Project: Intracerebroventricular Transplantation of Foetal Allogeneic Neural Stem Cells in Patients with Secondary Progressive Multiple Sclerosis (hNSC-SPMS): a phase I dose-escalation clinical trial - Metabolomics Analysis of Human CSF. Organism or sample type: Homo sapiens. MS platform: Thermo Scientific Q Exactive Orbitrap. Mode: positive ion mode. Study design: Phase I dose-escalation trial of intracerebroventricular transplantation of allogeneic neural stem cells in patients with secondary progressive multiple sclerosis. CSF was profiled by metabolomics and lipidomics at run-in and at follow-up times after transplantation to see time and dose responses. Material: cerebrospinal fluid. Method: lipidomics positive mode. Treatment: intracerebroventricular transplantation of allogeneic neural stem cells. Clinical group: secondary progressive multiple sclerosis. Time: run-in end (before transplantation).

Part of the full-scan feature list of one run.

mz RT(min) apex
297.279 2.11 4.7e4
201.097 2.11 3.8e4
222.055 2.11 3.4e4
186.149 2.11 3.4e4
412.389 2.13 2.1e5
257.267 2.13 1.6e5
724.409 2.13 1.3e5
659.288 2.13 1.2e5
674.463 2.13 7.7e4
319.299 2.13 6.4e4
158.972 2.13 5.1e4
251.200 2.13 4.9e4
299.258 2.13 4.6e4
316.321 2.13 3.9e4
281.043 2.15 1.2e5
341.305 2.15 7.6e4
347.122 2.15 3.9e4
260.153 2.15 3.9e4
341.053 2.17 2.2e5
359.063 2.17 2.0e5
536.166 2.17 1.7e5
581.115 2.17 1.6e5
371.302 2.17 1.5e5
610.239 2.17 1.4e5
612.217 2.17 9.1e4
553.818 2.17 9.0e4
370.357 2.17 8.8e4
563.165 2.17 8.5e4
195.123 2.17 8.0e4
329.036 2.17 6.1e4
195.088 2.17 5.0e4
325.023 2.17 4.7e4
210.991 2.17 4.4e4
203.076 2.17 4.3e4
579.102 2.19 1.6e5
247.242 2.19 8.1e4
297.242 2.19 4.1e4
489.054 2.19 3.2e4
525.095 2.21 1.8e5
265.252 2.21 1.6e5
